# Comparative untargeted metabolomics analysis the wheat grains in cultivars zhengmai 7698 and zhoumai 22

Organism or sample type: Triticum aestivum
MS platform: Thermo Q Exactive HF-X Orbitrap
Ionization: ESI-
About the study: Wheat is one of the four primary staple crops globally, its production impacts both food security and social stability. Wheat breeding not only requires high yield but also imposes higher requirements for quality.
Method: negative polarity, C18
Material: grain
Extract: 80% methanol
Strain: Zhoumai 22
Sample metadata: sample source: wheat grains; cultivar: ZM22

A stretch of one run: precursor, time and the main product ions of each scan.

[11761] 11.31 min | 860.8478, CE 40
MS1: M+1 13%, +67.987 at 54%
{"peak_list": {"110.8500": 113, "111.8657": 112, "142.9630": 113, "216.8410": 1000, "300.9735": 235, "301.0086": 249, "742.3356": 126}}

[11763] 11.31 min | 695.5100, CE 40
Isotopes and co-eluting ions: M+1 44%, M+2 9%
{"peak_list": {"78.9578": 402, "133.9164": 72, "152.9946": 405, "165.0866": 73, "279.2332": 1000, "300.9767": 592, "301.0181": 169, "386.4185": 79, "415.2260": 356, "433.2416": 87}}

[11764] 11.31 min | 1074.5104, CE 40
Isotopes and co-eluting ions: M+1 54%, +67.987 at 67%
{"peak_list": {"112.9855": 285, "129.1175": 109, "301.0016": 1000, "550.2511": 122, "710.1516": 422}}

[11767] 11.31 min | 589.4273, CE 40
{"peak_list": {"112.9845": 1000, "180.9723": 185, "248.9604": 507, "300.9842": 51, "316.9477": 280, "384.9368": 37, "589.4278": 35}}

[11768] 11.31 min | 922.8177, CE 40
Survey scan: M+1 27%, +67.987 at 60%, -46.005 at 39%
{"peak_list": {"72.0417": 176, "89.0957": 189, "113.9035": 159, "300.9925": 1000, "367.1593": 186, "405.4009": 185, "557.5161": 205, "585.0128": 175, "710.9072": 304, "747.0728": 163}}

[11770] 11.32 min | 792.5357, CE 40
{"peak_list": {"300.9810": 1000, "301.0392": 310, "314.1231": 257, "396.4389": 266, "465.7061": 269}}

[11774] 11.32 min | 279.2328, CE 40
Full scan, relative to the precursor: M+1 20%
{"peak_list": {"214.1752": 40, "238.9971": 9, "279.2330": 1000}}

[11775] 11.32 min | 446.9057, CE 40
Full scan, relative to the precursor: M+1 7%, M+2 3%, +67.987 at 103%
{"peak_list": {"118.9650": 62, "146.9602": 446, "174.9554": 1000, "242.9433": 473, "300.9765": 25, "310.9303": 77}}

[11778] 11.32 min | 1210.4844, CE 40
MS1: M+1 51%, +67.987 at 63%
{"peak_list": {"112.9844": 287, "248.9608": 172, "300.9872": 1000, "340.7081": 145, "710.5157": 285, "815.3937": 152}}

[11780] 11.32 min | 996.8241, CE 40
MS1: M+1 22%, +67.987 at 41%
{"peak_list": {"78.0708": 45, "107.3433": 48, "107.7932": 54, "213.4556": 1000, "218.7062": 66, "281.4678": 52, "300.9684": 134, "301.0103": 151}}

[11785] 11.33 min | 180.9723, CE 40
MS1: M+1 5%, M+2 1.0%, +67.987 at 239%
{"peak_list": {"112.9845": 1000, "149.0085": 65}}

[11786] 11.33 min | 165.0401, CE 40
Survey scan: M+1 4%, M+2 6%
{"peak_list": {"74.9896": 63, "91.0209": 30, "93.0003": 24, "136.9314": 91, "149.0087": 1000, "165.0401": 312}}

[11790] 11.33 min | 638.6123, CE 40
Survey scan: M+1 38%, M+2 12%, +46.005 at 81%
{"peak_list": {"50.0073": 99, "267.2350": 156, "300.9850": 762, "309.7029": 111, "338.3458": 126, "339.3309": 184, "380.3560": 126, "394.3745": 153, "638.6091": 1000}}

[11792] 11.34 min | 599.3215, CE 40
{"peak_list": {"78.9584": 318, "152.9966": 376, "171.8361": 114, "241.0128": 155, "283.2682": 491, "301.0034": 274, "421.3647": 151, "599.3207": 1000}}

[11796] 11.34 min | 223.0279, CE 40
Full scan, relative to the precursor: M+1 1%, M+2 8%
{"peak_list": {"74.9896": 88, "93.0001": 23, "149.0087": 72, "206.9968": 39, "215.0949": 14, "223.0281": 1000}}

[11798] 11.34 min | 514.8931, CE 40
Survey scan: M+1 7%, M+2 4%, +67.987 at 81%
{"peak_list": {"118.9664": 32, "146.9603": 434, "174.9554": 1000, "242.9171": 22, "242.9434": 491, "300.9895": 89, "310.9308": 193}}

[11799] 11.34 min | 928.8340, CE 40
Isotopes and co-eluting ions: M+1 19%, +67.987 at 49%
{"peak_list": {"96.8929": 157, "215.0172": 142, "300.9608": 215, "301.0040": 1000, "320.2307": 157, "393.0958": 148, "588.7061": 151, "709.6335": 277}}

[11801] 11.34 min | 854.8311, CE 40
{"peak_list": {"76.9635": 184, "95.9213": 175, "158.8538": 200, "170.8519": 192, "225.7427": 172, "300.9666": 786, "301.0105": 1000, "302.9333": 181, "710.3075": 406, "816.7274": 224}}

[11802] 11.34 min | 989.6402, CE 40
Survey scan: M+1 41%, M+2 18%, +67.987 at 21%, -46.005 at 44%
{"peak_list": {"158.8694": 354, "300.9809": 1000, "301.0165": 439, "303.0346": 357, "427.3488": 393, "638.6486": 437, "655.3440": 390}}

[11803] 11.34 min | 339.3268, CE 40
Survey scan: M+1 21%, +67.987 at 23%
{"peak_list": {"90.9327": 21, "134.9776": 28, "183.0128": 45, "202.9670": 31, "204.0163": 24, "283.8421": 24, "298.9948": 36, "300.9855": 51, "339.3268": 1000}}

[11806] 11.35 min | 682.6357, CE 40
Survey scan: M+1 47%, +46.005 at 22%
{"peak_list": {"225.2222": 70, "253.2214": 52, "255.2326": 115, "267.2323": 86, "300.9837": 88, "337.3475": 392, "365.3489": 54, "383.3534": 207, "426.4028": 48, "682.6358": 1000}}

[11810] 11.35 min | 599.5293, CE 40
{"peak_list": {"78.9584": 665, "96.9691": 257, "152.9952": 937, "156.8352": 147, "241.0142": 463, "283.2638": 1000, "300.9710": 301, "301.0112": 300, "373.9534": 169}}

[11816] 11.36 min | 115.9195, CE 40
{"peak_list": {"62.0007": 64, "64.9201": 68, "99.9256": 234, "111.0247": 97, "115.9196": 1000}}

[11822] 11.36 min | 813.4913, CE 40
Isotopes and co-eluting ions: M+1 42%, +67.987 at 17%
{"peak_list": {"83.9524": 69, "193.8444": 82, "215.0116": 1000, "255.2353": 83, "279.2359": 133, "289.6962": 69, "300.9698": 149, "301.0053": 194, "702.7868": 89}}

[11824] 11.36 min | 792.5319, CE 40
{"peak_list": {"56.0392": 123, "101.9073": 137, "259.0126": 131, "300.9879": 1000, "352.0486": 144, "372.4051": 122, "550.5410": 137, "601.5934": 181, "710.1584": 221, "710.2835": 182}}

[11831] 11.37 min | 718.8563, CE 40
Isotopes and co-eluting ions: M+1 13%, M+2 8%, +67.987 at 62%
{"peak_list": {"174.9572": 506, "196.2110": 248, "255.2370": 809, "300.9824": 1000}}

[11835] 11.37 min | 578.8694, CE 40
{"peak_list": {"102.9557": 1000, "105.0340": 113, "112.9858": 464, "133.0283": 633, "134.0333": 181, "170.9452": 135, "238.9310": 497, "300.9887": 494, "306.9189": 481, "563.4089": 570}}

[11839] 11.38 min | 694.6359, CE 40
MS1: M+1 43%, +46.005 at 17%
{"peak_list": {"214.2344": 1000, "279.1357": 73, "300.9749": 232, "351.3661": 109, "397.3751": 104, "445.0899": 69, "549.5874": 67, "552.7842": 65, "687.9998": 68, "694.6365": 773}}

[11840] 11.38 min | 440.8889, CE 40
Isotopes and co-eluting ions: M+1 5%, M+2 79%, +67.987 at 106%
{"peak_list": {"118.9664": 52, "121.9426": 21, "146.9603": 563, "160.9774": 28, "174.9555": 1000, "215.9154": 223, "300.9861": 63, "304.9141": 867}}

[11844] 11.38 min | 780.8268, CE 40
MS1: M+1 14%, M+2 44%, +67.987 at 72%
{"peak_list": {"300.9716": 1000, "301.0148": 723, "324.8158": 249, "701.1298": 300, "711.6637": 321}}
